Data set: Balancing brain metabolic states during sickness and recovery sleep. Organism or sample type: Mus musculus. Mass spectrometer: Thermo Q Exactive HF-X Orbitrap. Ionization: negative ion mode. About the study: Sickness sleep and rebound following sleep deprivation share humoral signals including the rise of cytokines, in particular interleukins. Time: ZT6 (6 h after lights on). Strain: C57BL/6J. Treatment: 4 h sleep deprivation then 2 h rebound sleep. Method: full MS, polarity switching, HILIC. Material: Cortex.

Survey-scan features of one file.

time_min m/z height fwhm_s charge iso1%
6.00 133.0518 3.6e5 6 - -
6.00 134.0359 3.3e5 5 - -
6.00 136.0514 3.0e5 5 - -
6.00 122.0358 2.9e5 6 - -
6.00 118.0409 2.8e5 7 - -
6.00 150.0671 2.6e5 5 - -
6.02 136.1010 5.4e5 12 - -
6.04 237.1243 1.9e6 34 - -
6.04 160.0614 2.7e5 12 - -
6.06 121.0294 4.0e6 6 - -
6.06 169.0981 1.0e6 164 1 10
6.06 95.9801 9.2e5 7 - -
6.06 155.0461 2.6e5 24 - -
6.08 96.9773 5.7e5 28 - -
6.08 174.9565 5.7e5 12 - -
6.11 96.9695 1.8e6 15 - -
6.11 166.9935 1.1e6 15 - -
6.13 87.0451 3.6e6 32 - -
6.13 138.0195 3.6e6 20 - -
6.13 129.0920 2.5e6 15 - -
6.13 73.0294 2.0e6 18 - -
6.13 84.0090 1.3e6 35 1 4
6.13 95.9801 9.2e5 11 - -
6.13 123.0215 6.9e5 20 - -
6.13 121.0505 2.6e5 11 - -
6.15 93.0345 4.1e6 29 - -
6.15 219.1753 3.5e6 41 - -
6.15 78.9590 4.8e5 11 - -
6.15 317.1004 3.1e5 24 - -
6.17 101.0607 4.2e6 12 - -
6.17 143.1076 3.5e6 18 - -
6.17 147.0298 9.6e5 23 - -
6.21 76.9700 8.2e5 18 - -
6.23 708.3491 5.0e5 7 3 65
6.26 87.0087 5.9e5 31 - -
6.28 111.0086 9.1e5 31 - -
6.28 152.9957 7.2e5 10 - -
6.30 135.0311 1.3e6 12 1 7
6.32 101.0607 4.0e6 6 - -
6.32 449.0244 2.7e5 14 - -
6.34 93.0345 3.8e6 6 - -
6.34 237.1243 1.7e6 110 - -
6.34 166.9935 1.3e6 9 - -
6.34 174.9565 8.3e5 5 - -
6.34 391.0646 7.7e5 24 1 14
6.34 87.0087 7.5e5 7 - -
6.34 478.1611 5.1e5 12 1 23
6.34 254.0152 4.8e5 33 - -
6.34 389.0489 3.1e5 24 - -
6.36 87.0451 3.3e6 8 - -
6.36 151.0260 2.9e6 10 1 6
6.36 95.9801 9.3e5 7 - -
6.36 94.9901 3.2e5 9 - -
6.38 147.0298 1.3e6 9 - -
6.38 115.0399 8.9e5 40 - -
6.38 148.0436 7.7e5 5 - -
6.38 78.9590 4.8e5 9 - -
6.40 96.9695 1.8e6 9 - -
6.40 89.0243 1.4e6 18 1 5
6.40 170.9967 1.0e6 92 - -
6.40 85.0294 9.3e5 14 - -
6.40 96.9773 6.7e5 17 - -
6.40 105.0192 5.1e5 32 - -
6.40 350.1090 2.9e5 24 1 16
6.40 410.1253 2.9e5 26 - -
6.40 303.0112 2.6e5 26 - -
6.41 151.0260 2.6e6 8 1 6
6.43 166.9935 1.2e6 16 - -
6.43 380.9885 3.0e5 25 - -
6.45 143.1076 3.3e6 11 - -
6.45 129.0920 2.6e6 37 - -
6.45 76.9700 8.4e5 20 - -
6.45 93.0012 8.1e5 32 - -
6.45 172.9577 6.1e5 58 - -
6.45 78.9590 5.4e5 26 - -
6.45 390.1339 5.1e5 8 1 18
6.47 121.0293 4.2e6 8 - -
6.47 93.0345 4.0e6 7 - -
6.47 111.0086 9.6e5 10 - -
6.47 123.0215 7.7e5 9 - -
6.47 123.9019 3.4e5 24 - -
6.47 137.0355 2.8e5 37 - -
6.49 101.0606 4.3e6 10 - -
6.49 138.0195 3.5e6 15 - -
6.49 73.0294 2.0e6 10 - -
6.49 152.9957 9.7e5 18 - -
6.51 148.0436 2.8e6 8 - -
6.51 135.0297 2.0e6 6 - -
6.51 163.0611 1.5e6 11 1 6
6.53 165.0192 7.5e5 19 - -
6.53 196.0647 5.5e5 5 - -
6.55 174.9565 1.0e6 12 - -
6.58 121.0293 4.1e6 10 - -
6.58 101.0606 3.9e6 5 - -
6.58 143.1076 3.2e6 9 - -
6.58 85.0294 9.9e5 27 - -
6.58 372.9705 9.2e5 77 - -
6.58 235.1702 5.4e5 448 - -
6.58 173.0565 4.4e5 14 - -
6.60 135.0298 3.5e6 9 - -
